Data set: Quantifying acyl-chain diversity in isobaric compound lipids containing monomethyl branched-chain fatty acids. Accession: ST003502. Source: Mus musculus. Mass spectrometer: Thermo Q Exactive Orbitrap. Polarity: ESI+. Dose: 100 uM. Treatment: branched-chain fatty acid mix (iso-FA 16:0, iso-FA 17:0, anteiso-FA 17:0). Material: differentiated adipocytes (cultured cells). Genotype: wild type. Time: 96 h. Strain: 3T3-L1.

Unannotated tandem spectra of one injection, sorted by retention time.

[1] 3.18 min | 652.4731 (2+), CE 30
92.0078 <43.1>, 103.0753 <100.0>, 111.1945 <36.8>, 133.0858 <49.7>, 159.1377 <52.2>, 266.9695 <44.1>
397.6259 <35.9>, 520.7471 <37.7>, 656.9220 <39.0>, 1085.3832 <41.3>

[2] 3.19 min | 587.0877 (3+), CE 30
131.6184 <27.7>, 132.7559 <25.1>, 133.0852 <100.0>, 147.1016 <50.9>, 159.1364 <59.6>, 191.1265 <49.1>
236.9121 <39.8>, 359.8810 <42.6>, 497.4417 <45.8>, 523.3149 <50.2>

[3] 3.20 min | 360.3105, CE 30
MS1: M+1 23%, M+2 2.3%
92.0086 <100.0>, 135.1169 <40.1>, 146.0959 <31.7>, 147.1161 <33.1>, 169.2068 <33.3>, 173.1617 <35.7>
196.8175 <31.7>, 199.1543 <33.4>, 244.7528 <36.7>, 353.8690 <32.2>

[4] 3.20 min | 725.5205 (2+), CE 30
133.0853 <100.0>, 145.1220 <63.8>, 147.1008 <63.0>, 227.8238 <56.1>, 639.3695 <67.9>, 736.6522 <62.1>
1123.1373 <87.6>, 1446.4839 <75.7>

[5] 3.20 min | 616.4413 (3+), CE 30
133.0853 <100.0>, 147.1010 <40.9>, 159.1370 <69.4>, 177.1113 <44.8>, 191.1286 <36.4>, 394.5970 <36.7>
422.7566 <43.9>, 613.0277 <44.0>, 736.3090 <51.4>, 965.5245 <50.6>

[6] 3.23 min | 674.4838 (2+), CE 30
101.0594 <52.7>, 101.0957 <46.0>, 103.0753 <63.2>, 117.0910 <49.0>, 133.0854 <100.0>, 145.1219 <40.2>
147.1011 <43.6>, 159.1373 <90.0>, 191.1274 <50.1>, 899.0567 <39.8>

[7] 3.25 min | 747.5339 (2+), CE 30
108.4516 <56.7>, 115.1120 <53.8>, 133.0859 <100.0>, 143.6325 <56.3>, 145.1228 <62.5>, 147.1011 <79.7>
159.1386 <58.3>, 212.5926 <57.5>, 507.2612 <57.1>, 824.0995 <61.2>

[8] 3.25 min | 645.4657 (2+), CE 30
89.0596 <100.0>, 103.0754 <35.5>, 115.1120 <19.8>, 117.0908 <21.9>, 133.0858 <45.0>, 147.1018 <34.5>
159.1378 <41.2>, 323.5806 <19.3>, 683.8982 <20.3>, 922.4329 <21.0>

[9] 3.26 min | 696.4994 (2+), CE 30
103.0753 <87.7>, 114.6741 <37.5>, 133.0859 <100.0>, 145.1223 <44.9>, 159.1380 <93.4>, 292.3615 <46.6>
358.7098 <42.3>, 409.1728 <44.6>, 693.7756 <47.6>

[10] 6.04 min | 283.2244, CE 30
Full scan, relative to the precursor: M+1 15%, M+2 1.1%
89.0596 <9.7>, 92.0103 <14.4>, 166.8597 <9.8>, 174.9363 <11.4>, 283.2239 <100.0>

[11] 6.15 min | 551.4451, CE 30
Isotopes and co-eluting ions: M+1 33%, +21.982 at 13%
69.7880 <4.4>, 76.7261 <5.2>, 91.5579 <5.3>, 92.0080 <5.6>, 95.6174 <5.0>, 471.9015 <5.4>
551.4425 <100.0>

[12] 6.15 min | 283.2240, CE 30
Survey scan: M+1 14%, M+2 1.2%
54.7394 <2.3>, 69.1134 <2.8>, 76.3085 <2.3>, 79.9128 <2.5>, 81.7091 <2.8>, 85.7020 <2.6>
122.6653 <2.7>, 283.2242 <100.0>

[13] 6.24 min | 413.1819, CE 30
83.9718 <3.0>, 88.9396 <2.9>, 92.0079 <4.0>, 124.9521 <8.9>, 189.0153 <6.9>, 269.2298 <3.2>
283.2251 <7.4>, 301.1398 <11.3>, 367.1747 <100.0>

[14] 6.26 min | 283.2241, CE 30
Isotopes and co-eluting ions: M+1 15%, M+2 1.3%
63.1848 <2.9>, 68.0693 <3.4>, 89.0597 <3.8>, 109.3088 <2.6>, 126.7665 <2.8>, 129.2185 <2.8>
140.7436 <3.1>, 145.4643 <3.0>, 209.3122 <3.1>, 283.2243 <100.0>

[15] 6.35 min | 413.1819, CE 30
51.9610 <2.3>, 92.0075 <4.2>, 124.9527 <6.8>, 189.0175 <5.2>, 228.0145 <3.4>, 283.2249 <13.6>
301.1401 <12.8>, 367.1762 <100.0>

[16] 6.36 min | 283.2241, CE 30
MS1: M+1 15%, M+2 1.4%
58.3214 <2.9>, 97.5820 <3.2>, 147.5827 <3.3>, 153.3971 <3.8>, 174.1036 <3.5>, 174.3388 <3.5>
176.7255 <4.3>, 255.5038 <4.6>, 283.2237 <100.0>

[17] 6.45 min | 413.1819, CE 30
92.0079 <4.4>, 124.9521 <5.8>, 282.8700 <2.9>, 283.2243 <9.1>, 301.1417 <11.8>, 303.2276 <3.1>
332.0653 <3.2>, 367.1749 <100.0>, 368.7879 <3.0>, 405.7884 <3.3>

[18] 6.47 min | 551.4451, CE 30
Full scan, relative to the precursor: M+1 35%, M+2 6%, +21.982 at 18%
92.0094 <7.7>, 111.9108 <6.4>, 355.4111 <8.5>, 545.8979 <8.3>, 551.4448 <100.0>

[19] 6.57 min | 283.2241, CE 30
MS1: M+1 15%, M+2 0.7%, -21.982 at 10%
50.0494 <3.1>, 51.0842 <3.2>, 74.6384 <4.0>, 80.5652 <3.8>, 97.5865 <3.8>, 100.5985 <3.8>
106.5507 <3.8>, 170.2803 <4.4>, 283.2241 <100.0>

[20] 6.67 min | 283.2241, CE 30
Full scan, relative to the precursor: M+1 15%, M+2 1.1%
53.7867 <5.3>, 60.1465 <6.5>, 95.3919 <7.3>, 96.5377 <7.4>, 98.9417 <6.6>, 103.0619 <7.2>
104.6163 <6.4>, 112.2518 <7.6>, 174.3564 <7.8>, 283.2245 <100.0>

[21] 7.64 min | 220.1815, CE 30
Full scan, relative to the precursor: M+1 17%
177.1267 <1.5>, 204.1453 <5.8>, 205.1585 <100.0>, 220.1785 <70.8>

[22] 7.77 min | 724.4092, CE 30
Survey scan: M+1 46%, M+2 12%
88.1118 <100.0>, 112.8968 <2.7>, 516.7810 <3.0>, 546.3333 <3.0>

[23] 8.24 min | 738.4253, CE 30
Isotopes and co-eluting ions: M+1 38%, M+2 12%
60.0807 <3.7>, 102.1275 <100.0>, 110.1154 <3.4>, 454.7382 <4.0>

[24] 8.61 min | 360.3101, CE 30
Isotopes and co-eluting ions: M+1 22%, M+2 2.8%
121.0020 <85.5>, 191.7880 <97.9>, 198.7646 <98.5>, 318.7655 <100.0>

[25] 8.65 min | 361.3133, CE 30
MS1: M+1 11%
61.9811 <80.2>, 97.9514 <86.3>, 101.8492 <100.0>, 312.1376 <91.2>

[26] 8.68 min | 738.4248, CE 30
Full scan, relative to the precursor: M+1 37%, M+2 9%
68.0122 <3.6>, 92.0100 <6.8>, 102.1275 <100.0>, 395.8426 <4.0>

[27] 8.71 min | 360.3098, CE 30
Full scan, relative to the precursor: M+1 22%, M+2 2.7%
72.0692 <73.9>, 276.2266 <100.0>, 324.1493 <81.4>, 331.7558 <82.2>

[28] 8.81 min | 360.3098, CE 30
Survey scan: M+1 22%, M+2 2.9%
94.0808 <79.1>, 297.3163 <94.7>, 326.3718 <97.8>, 355.9958 <100.0>

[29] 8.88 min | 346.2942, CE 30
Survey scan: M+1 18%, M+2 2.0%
52.1025 <39.2>, 60.0009 <37.1>, 92.0104 <100.0>, 96.8610 <42.1>, 104.7169 <41.3>

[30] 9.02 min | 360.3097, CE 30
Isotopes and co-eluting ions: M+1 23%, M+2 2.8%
52.9665 <48.4>, 83.8837 <59.6>, 92.0087 <100.0>

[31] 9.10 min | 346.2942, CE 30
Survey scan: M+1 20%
64.0347 <77.3>, 84.8716 <80.9>, 253.1005 <100.0>, 269.0544 <89.8>

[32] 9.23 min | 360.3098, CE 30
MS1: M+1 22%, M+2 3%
92.0084 <100.0>, 164.8445 <42.1>, 182.0495 <43.1>, 344.1469 <62.1>

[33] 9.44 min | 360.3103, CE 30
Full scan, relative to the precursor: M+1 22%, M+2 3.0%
66.3819 <83.5>, 71.5525 <80.1>, 89.4450 <94.1>, 92.0094 <100.0>, 105.7364 <93.7>, 119.5441 <88.6>
129.2153 <88.2>, 139.4139 <83.7>, 147.3349 <83.2>, 163.9450 <97.5>

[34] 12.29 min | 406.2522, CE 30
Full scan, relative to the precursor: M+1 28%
68.3038 <2.7>, 81.4538 <4.0>, 88.1633 <2.8>, 115.2353 <3.9>, 131.8550 <3.6>, 391.2194 <5.2>
406.2502 <100.0>

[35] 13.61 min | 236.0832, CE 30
92.0096 <6.9>, 124.1058 <4.6>, 130.9361 <4.7>, 236.0827 <100.0>

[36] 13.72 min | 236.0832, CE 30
57.0390 <2.7>, 76.0997 <3.3>, 92.0117 <3.7>, 236.0824 <100.0>

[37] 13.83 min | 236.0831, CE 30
56.1890 <3.4>, 62.7997 <2.7>, 78.7340 <3.4>, 82.3861 <3.4>, 109.3372 <3.7>, 122.6684 <3.3>
135.2099 <3.5>, 213.2060 <3.6>, 236.0824 <100.0>

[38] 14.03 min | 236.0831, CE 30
92.0078 <6.5>, 92.0125 <5.1>, 174.0030 <7.2>, 187.0047 <5.9>, 236.0828 <100.0>

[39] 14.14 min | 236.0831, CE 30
50.5578 <4.5>, 54.1721 <4.3>, 62.2095 <5.3>, 87.3767 <6.1>, 107.1742 <5.8>, 117.7909 <4.9>
127.0097 <5.3>, 151.4115 <5.8>, 236.0826 <100.0>

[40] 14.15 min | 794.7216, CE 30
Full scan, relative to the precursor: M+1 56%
66.8104 <20.5>, 78.8311 <20.0>, 82.1910 <24.4>, 92.0101 <100.0>, 93.2107 <23.1>, 93.7069 <23.6>
120.7461 <24.8>, 166.8990 <25.6>, 496.6213 <26.6>, 643.7897 <31.8>

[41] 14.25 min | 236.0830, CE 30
59.9308 <4.6>, 81.7607 <4.7>, 88.2951 <4.7>, 90.0048 <5.0>, 129.5835 <5.0>, 132.7342 <6.0>
236.0824 <100.0>

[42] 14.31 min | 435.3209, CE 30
82.0716 <89.9>, 117.9623 <95.4>, 133.9355 <100.0>

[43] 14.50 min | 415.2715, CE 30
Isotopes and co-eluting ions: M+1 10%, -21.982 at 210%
86.5867 <12.3>, 87.4850 <9.9>, 119.6997 <12.1>, 129.7375 <11.3>, 174.7171 <11.6>, 224.2102 <13.9>
303.1470 <16.4>, 351.4570 <13.6>, 371.5854 <17.4>, 415.2718 <100.0>

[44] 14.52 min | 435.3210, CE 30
54.2038 <84.2>, 72.1698 <79.0>, 77.7557 <77.0>, 102.7921 <88.2>, 172.3240 <87.4>, 173.9507 <100.0>
330.1111 <84.9>

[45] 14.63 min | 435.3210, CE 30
68.7254 <79.5>, 70.9932 <94.1>, 89.5276 <98.2>, 92.0111 <100.0>, 96.4285 <86.6>, 140.7016 <99.2>
174.5846 <98.5>

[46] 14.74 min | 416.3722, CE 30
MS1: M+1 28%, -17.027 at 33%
56.4528 <66.7>, 64.8310 <75.0>, 100.1575 <100.0>, 103.1917 <91.0>, 109.2926 <91.2>, 113.0170 <87.1>
113.1056 <90.0>, 116.2513 <93.2>, 262.6220 <96.4>

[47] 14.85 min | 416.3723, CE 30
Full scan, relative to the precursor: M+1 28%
92.0087 <92.7>, 147.0655 <84.8>, 214.8190 <93.6>, 242.2078 <100.0>

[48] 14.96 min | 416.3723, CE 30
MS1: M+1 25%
53.6905 <47.7>, 54.1250 <46.3>, 72.6006 <51.8>, 81.3764 <53.1>, 92.0083 <100.0>, 94.1938 <55.7>
102.8380 <53.2>, 174.2690 <63.5>, 231.0741 <57.4>, 311.5539 <66.4>

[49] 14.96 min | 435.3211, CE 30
66.7840 <78.9>, 99.9964 <84.7>, 125.6532 <83.0>, 193.2210 <100.0>, 255.7323 <97.8>

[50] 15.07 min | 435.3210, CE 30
51.1913 <63.0>, 70.7048 <62.9>, 92.0079 <90.3>, 174.4217 <84.7>, 174.4364 <100.0>, 342.7530 <86.3>

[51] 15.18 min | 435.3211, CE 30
54.2644 <58.7>, 57.5627 <62.6>, 92.0092 <97.7>, 127.7907 <72.8>, 200.4936 <100.0>, 433.5184 <72.2>

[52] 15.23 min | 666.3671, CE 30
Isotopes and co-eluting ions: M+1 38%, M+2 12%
57.0701 <27.8>, 80.9150 <33.4>, 92.0108 <31.9>, 142.8748 <40.2>, 223.0495 <39.6>, 286.7551 <37.8>
288.1684 <41.2>, 509.1817 <47.2>, 621.3071 <100.0>

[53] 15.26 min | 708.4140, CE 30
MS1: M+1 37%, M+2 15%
51.1832 <4.2>, 59.3362 <4.4>, 61.2330 <5.6>, 88.1119 <100.0>, 92.0088 <6.1>, 98.6210 <5.7>
149.3204 <4.8>, 182.4837 <6.1>, 341.5662 <6.1>, 663.4560 <6.7>

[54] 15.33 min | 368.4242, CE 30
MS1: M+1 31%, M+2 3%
60.0809 <2.1>, 92.0110 <0.9>, 368.4230 <100.0>

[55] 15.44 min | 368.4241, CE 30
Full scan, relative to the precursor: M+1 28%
60.0808 <2.1>, 368.4229 <100.0>

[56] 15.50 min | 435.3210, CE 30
54.5155 <74.8>, 70.3151 <84.5>, 76.2182 <79.2>, 103.1245 <82.2>, 144.9363 <96.1>, 365.9557 <100.0>

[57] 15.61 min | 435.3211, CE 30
92.0067 <88.2>, 213.2717 <94.8>, 271.7215 <95.5>, 363.7550 <100.0>

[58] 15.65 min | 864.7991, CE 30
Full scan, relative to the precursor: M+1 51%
188.7717 <88.6>, 290.9209 <92.2>, 323.0482 <95.8>, 728.5850 <100.0>

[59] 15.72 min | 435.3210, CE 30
53.9893 <63.7>, 149.0225 <93.8>, 292.7877 <89.1>, 419.6928 <100.0>

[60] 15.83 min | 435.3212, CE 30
50.9048 <76.3>, 92.0080 <100.0>, 121.1214 <85.9>, 322.8944 <95.1>

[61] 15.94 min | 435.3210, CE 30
53.7816 <68.8>, 56.4460 <83.3>, 68.3767 <68.6>, 85.0813 <71.9>, 88.8328 <74.4>, 90.6066 <70.2>
92.0087 <100.0>, 141.8853 <75.0>, 272.3684 <100.0>, 343.4843 <84.9>

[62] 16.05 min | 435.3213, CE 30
59.7095 <89.5>, 62.8486 <81.5>, 74.5394 <93.0>, 93.4445 <78.3>, 144.1431 <85.6>, 151.8076 <100.0>
171.6571 <85.2>, 214.5414 <94.1>, 306.5661 <97.6>, 375.4727 <93.3>

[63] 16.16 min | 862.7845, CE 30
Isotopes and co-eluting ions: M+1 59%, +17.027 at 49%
64.9044 <66.6>, 109.8758 <77.4>, 691.3311 <100.0>, 810.2565 <97.7>

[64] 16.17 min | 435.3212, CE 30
52.9855 <52.5>, 92.0086 <100.0>, 149.0233 <74.7>, 379.3828 <71.5>

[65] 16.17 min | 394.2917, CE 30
1340.4656 <71.7>, 1965.3734 <100.0>, 4244.0894 <75.6>, 4244.3516 <90.9>, 4244.6138 <81.9>, 4341.1714 <83.2>
4341.4424 <74.0>, 4696.6240 <81.6>, 4858.5098 <78.6>, 4858.8311 <87.3>

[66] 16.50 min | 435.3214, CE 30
56.3735 <61.6>, 65.5287 <63.7>, 73.4863 <67.6>, 113.5505 <80.5>, 126.9035 <84.2>, 143.6096 <94.1>
184.1268 <100.0>

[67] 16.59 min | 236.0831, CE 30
92.0088 <7.3>, 112.0641 <7.8>, 139.1293 <8.3>, 236.0823 <100.0>

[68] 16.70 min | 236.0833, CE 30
92.0082 <5.4>, 103.1300 <3.8>, 208.0043 <3.7>, 236.0825 <100.0>

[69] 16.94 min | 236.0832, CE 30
57.0701 <4.5>, 59.9863 <4.5>, 60.2003 <6.4>, 69.7019 <5.4>, 110.8350 <6.0>, 236.0823 <100.0>

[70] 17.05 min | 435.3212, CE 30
53.5302 <70.7>, 54.3174 <76.4>, 76.8637 <81.8>, 87.3718 <84.7>, 90.1455 <86.5>, 101.3646 <80.4>
217.3769 <86.1>, 217.7918 <95.6>, 220.2254 <84.8>, 358.0335 <100.0>

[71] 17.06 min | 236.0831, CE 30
53.7811 <4.7>, 63.1598 <5.2>, 65.7590 <5.1>, 92.9186 <6.7>, 105.2216 <5.7>, 204.6343 <6.5>
236.0827 <100.0>

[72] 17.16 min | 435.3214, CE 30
51.6992 <84.5>, 78.3843 <87.4>, 89.9559 <83.7>, 139.7224 <83.0>, 140.8518 <84.1>, 156.2250 <92.3>
192.3539 <98.2>, 229.0041 <100.0>

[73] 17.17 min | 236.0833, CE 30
60.2542 <6.7>, 64.4260 <6.5>, 71.3181 <6.6>, 71.7901 <7.0>, 96.6518 <6.7>, 147.2940 <7.4>
169.5666 <8.3>, 187.7305 <7.3>, 223.5518 <6.8>, 236.0830 <100.0>

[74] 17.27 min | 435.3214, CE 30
53.0660 <30.3>, 59.0013 <35.6>, 98.9839 <100.0>, 103.0099 <51.6>

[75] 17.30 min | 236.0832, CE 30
53.2652 <5.0>, 53.4913 <4.2>, 77.4912 <4.9>, 81.5430 <4.7>, 117.8371 <5.3>, 155.4836 <4.9>
236.0826 <100.0>

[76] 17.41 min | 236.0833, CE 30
63.9558 <6.0>, 72.0429 <6.9>, 92.9828 <6.6>, 236.0826 <100.0>

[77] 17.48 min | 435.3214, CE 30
138.0876 <90.2>, 141.0517 <93.2>, 159.8698 <100.0>, 300.8428 <98.6>

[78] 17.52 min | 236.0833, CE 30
53.0181 <5.2>, 92.0060 <10.2>, 92.0116 <15.0>, 170.9939 <7.1>, 236.0823 <100.0>

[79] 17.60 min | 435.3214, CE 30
54.7445 <78.0>, 63.0487 <80.4>, 64.4134 <87.7>, 79.6423 <88.0>, 148.0988 <89.2>, 180.3033 <91.6>
197.4819 <100.0>

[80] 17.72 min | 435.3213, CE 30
92.0104 <100.0>, 203.9755 <79.3>, 209.1897 <79.7>, 211.9047 <81.3>

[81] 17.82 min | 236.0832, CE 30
50.9465 <6.8>, 68.0989 <7.0>, 92.0097 <7.6>, 184.2143 <6.2>, 236.0828 <100.0>

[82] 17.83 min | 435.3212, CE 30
65.9470 <77.0>, 92.0101 <99.0>, 103.9507 <86.9>, 272.7966 <100.0>

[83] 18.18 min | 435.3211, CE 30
51.9352 <22.8>, 56.1795 <22.9>, 59.6321 <33.1>, 61.1386 <23.1>, 77.4426 <27.1>, 92.0079 <100.0>

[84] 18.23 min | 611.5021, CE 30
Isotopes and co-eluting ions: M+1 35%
67.0544 <58.4>, 69.0698 <63.8>, 81.0696 <96.1>, 83.0852 <42.3>, 91.0537 <57.1>, 93.0695 <68.9>
95.0853 <100.0>, 119.0849 <42.2>, 121.1012 <49.9>, 325.2728 <50.9>

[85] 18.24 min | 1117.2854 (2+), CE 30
198.0876 <5.0>, 392.5613 <5.0>, 547.4656 <30.7>, 548.4783 <7.1>, 569.4521 <100.0>, 570.4601 <30.1>
693.4454 <57.0>, 694.4445 <21.9>, 752.5176 <83.2>, 753.5220 <29.5>

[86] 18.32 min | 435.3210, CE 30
53.6402 <69.0>, 55.6867 <65.7>, 98.4924 <88.1>, 150.1617 <83.0>, 177.0398 <82.2>, 181.2440 <100.0>
194.5769 <78.7>, 209.9783 <80.6>, 222.7121 <91.9>

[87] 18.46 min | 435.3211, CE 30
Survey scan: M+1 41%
53.4020 <74.7>, 74.4649 <73.6>, 77.4348 <69.6>, 86.9599 <83.9>, 89.8047 <69.2>, 92.0084 <100.0>
108.5982 <79.3>, 136.2260 <72.1>, 213.5820 <83.0>, 214.5309 <89.1>

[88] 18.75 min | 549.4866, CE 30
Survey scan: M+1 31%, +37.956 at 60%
57.0699 <77.0>, 69.0699 <46.1>, 71.0851 <60.4>, 81.0696 <73.0>, 83.0852 <94.2>, 85.1011 <62.8>
88.1121 <43.5>, 95.0852 <89.8>, 102.1274 <100.0>, 549.4796 <55.6>

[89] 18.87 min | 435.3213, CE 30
92.0076 <100.0>, 149.0227 <55.9>, 239.0148 <38.0>, 410.9807 <49.0>

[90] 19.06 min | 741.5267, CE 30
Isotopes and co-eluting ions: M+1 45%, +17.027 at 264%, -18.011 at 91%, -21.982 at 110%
69.0699 <25.7>, 86.0960 <89.9>, 92.0115 <30.8>, 146.9816 <41.8>, 162.9551 <51.1>, 184.0732 <100.0>
225.7876 <32.9>, 600.5037 <67.1>, 682.4504 <32.9>

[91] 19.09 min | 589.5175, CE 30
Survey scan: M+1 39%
57.0699 <44.8>, 67.0540 <64.3>, 69.0697 <100.0>, 81.0698 <96.7>, 83.0852 <67.6>, 95.0853 <73.0>
97.1008 <78.8>, 109.1010 <71.3>, 260.7231 <38.3>, 581.0802 <40.5>

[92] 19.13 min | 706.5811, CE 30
60.0808 <1.6>, 86.0960 <7.0>, 104.1065 <1.1>, 124.9994 <2.6>, 184.0731 <100.0>, 185.0768 <4.2>
186.0768 <3.8>

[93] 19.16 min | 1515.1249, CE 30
124.9992 <5.9>, 173.2218 <1.4>, 184.0731 <100.0>, 185.0767 <5.3>, 198.0894 <1.7>, 383.8860 <1.9>
624.4398 <1.5>, 758.5556 <3.1>, 924.6744 <1.5>, 1258.9092 <1.6>

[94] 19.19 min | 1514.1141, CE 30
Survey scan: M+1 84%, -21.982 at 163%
124.9992 <4.7>, 146.9815 <1.1>, 184.0731 <100.0>, 198.0884 <1.6>, 732.5551 <2.0>, 782.5649 <2.4>

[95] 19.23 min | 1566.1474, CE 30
124.9996 <4.6>, 168.0581 <2.1>, 184.0731 <100.0>, 185.0768 <7.0>, 380.2243 <2.0>, 590.6606 <2.6>
635.3008 <2.3>, 684.0609 <2.8>, 787.8721 <2.7>, 1248.1772 <2.7>

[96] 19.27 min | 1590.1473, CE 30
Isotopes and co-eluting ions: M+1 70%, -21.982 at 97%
124.9990 <4.5>, 145.3925 <3.5>, 184.0727 <100.0>, 267.1767 <5.1>, 301.9547 <4.5>, 354.8368 <4.4>
460.3075 <4.5>, 593.0590 <6.8>, 822.4606 <7.2>

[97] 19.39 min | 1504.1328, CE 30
124.9998 <4.9>, 184.0731 <100.0>, 198.0893 <1.6>, 410.4916 <1.3>, 582.2241 <1.3>, 592.9682 <1.4>
714.4869 <1.7>, 746.5751 <2.3>, 758.5655 <2.6>, 885.0851 <1.4>

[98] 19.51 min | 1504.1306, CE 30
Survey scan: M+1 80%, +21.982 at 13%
104.1068 <1.7>, 124.9992 <3.2>, 184.0730 <100.0>, 322.1357 <2.1>, 457.9657 <1.8>, 508.2737 <1.9>
524.2363 <2.0>, 647.4946 <2.6>, 746.5635 <2.2>, 1158.2469 <2.1>

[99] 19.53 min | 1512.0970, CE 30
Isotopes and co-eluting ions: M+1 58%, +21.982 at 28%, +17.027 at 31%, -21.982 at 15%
124.4830 <2.4>, 124.9994 <7.1>, 139.1680 <2.3>, 184.0730 <100.0>, 377.5495 <2.9>, 435.6430 <2.8>
746.5610 <3.6>, 1177.0908 <3.0>

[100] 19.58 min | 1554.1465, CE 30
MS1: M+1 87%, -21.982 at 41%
124.9991 <3.6>, 174.6194 <1.3>, 184.0727 <100.0>, 198.0872 <1.5>, 382.0062 <2.0>, 385.2731 <1.6>
431.3650 <1.7>, 746.5657 <3.8>, 808.5838 <3.1>, 990.2107 <2.1>

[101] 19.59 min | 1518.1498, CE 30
124.9995 <5.4>, 184.0731 <100.0>, 185.0763 <6.1>, 198.0883 <1.8>, 746.5533 <1.2>, 747.5690 <1.5>
772.5751 <1.2>, 773.5858 <1.8>

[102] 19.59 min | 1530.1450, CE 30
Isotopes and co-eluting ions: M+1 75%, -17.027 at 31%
114.1583 <1.4>, 124.9997 <5.1>, 184.0731 <100.0>, 185.0766 <1.9>, 187.6564 <1.5>, 324.6618 <1.5>
355.4325 <1.4>, 784.5756 <3.3>, 1082.1779 <1.9>, 1196.3195 <1.4>

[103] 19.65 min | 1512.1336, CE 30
124.9992 <4.6>, 184.0730 <100.0>, 198.0883 <1.8>, 432.7016 <1.0>, 537.5298 <1.0>, 683.8804 <1.1>
746.5634 <3.1>, 754.8941 <1.3>, 766.5717 <1.8>, 789.4667 <1.1>

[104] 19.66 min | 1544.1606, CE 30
124.9991 <5.9>, 184.0730 <100.0>, 185.0766 <4.2>, 186.0758 <1.5>, 474.8422 <1.4>, 508.4541 <1.5>
772.5770 <2.9>, 1063.5756 <1.5>, 1246.6045 <1.6>, 1354.0289 <1.6>

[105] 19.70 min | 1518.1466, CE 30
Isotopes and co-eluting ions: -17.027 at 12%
124.9993 <4.2>, 158.0055 <1.1>, 172.7044 <1.1>, 184.0730 <100.0>, 198.0892 <1.3>, 272.3807 <1.3>
532.9565 <1.1>, 586.4907 <1.6>, 746.5618 <3.3>, 772.5866 <1.8>

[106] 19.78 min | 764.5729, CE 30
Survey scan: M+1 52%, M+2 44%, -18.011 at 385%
60.0808 <4.5>, 102.1273 <100.0>, 184.0735 <1.2>

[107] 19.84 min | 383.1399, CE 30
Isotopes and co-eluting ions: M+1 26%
92.0100 <100.0>, 92.8855 <12.3>, 94.9804 <13.2>, 327.0751 <24.5>

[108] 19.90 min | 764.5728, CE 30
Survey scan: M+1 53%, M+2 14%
60.0808 <4.5>, 92.0095 <1.1>, 102.1273 <100.0>

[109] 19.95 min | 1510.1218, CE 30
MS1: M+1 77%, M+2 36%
104.3257 <1.2>, 108.4346 <1.2>, 124.9997 <6.3>, 133.9861 <1.1>, 184.0726 <100.0>, 287.8014 <1.3>
508.1564 <1.8>, 760.5873 <3.8>, 1361.8671 <1.6>

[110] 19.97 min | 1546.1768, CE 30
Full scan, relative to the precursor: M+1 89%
124.9991 <4.7>, 184.0732 <100.0>, 198.0876 <1.9>, 760.5737 <2.8>, 786.5857 <2.0>

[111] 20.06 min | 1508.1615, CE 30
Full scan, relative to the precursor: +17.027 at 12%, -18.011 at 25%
124.9994 <4.3>, 184.0730 <100.0>, 198.0894 <1.5>, 748.5807 <1.7>, 760.5724 <3.2>, 1363.5350 <1.2>
1368.6208 <1.0>

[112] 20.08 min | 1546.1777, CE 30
124.9993 <4.9>, 184.0731 <100.0>, 185.0760 <6.0>, 198.0875 <1.1>, 760.5730 <1.5>, 761.5781 <1.4>
786.5984 <1.9>, 787.6024 <1.8>

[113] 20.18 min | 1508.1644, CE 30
116.8205 <1.2>, 124.9994 <4.3>, 146.9819 <1.5>, 168.6272 <1.3>, 184.0730 <100.0>, 376.4446 <1.4>
484.0096 <1.4>, 748.5817 <2.8>, 760.5743 <3.4>, 770.5560 <1.8>

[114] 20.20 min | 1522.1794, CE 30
104.7190 <1.0>, 124.9998 <3.6>, 145.8603 <1.0>, 184.0730 <100.0>, 198.0895 <1.6>, 482.7585 <1.3>
748.5803 <4.0>, 774.5958 <2.2>, 892.7149 <1.5>

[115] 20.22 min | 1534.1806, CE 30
124.9993 <5.2>, 146.9805 <1.6>, 184.0730 <100.0>, 295.7761 <1.4>, 387.6361 <1.4>, 530.8129 <1.4>
748.5783 <2.0>, 760.5916 <1.6>, 786.5952 <2.3>, 1089.5308 <1.6>

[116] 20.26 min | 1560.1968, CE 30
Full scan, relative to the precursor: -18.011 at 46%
124.9991 <4.8>, 184.0727 <100.0>, 185.0754 <5.0>, 186.3553 <1.9>, 264.2350 <1.8>, 281.5609 <1.9>
445.9338 <2.5>, 508.3837 <2.3>, 775.5906 <3.6>, 1065.5878 <2.6>

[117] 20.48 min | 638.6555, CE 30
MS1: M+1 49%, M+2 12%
60.0808 <5.0>, 102.1273 <100.0>, 282.2785 <1.7>

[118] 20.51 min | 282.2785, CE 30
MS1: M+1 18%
79.0455 <9.1>, 161.8472 <9.7>, 178.9420 <10.5>, 246.9230 <9.9>, 282.2763 <100.0>
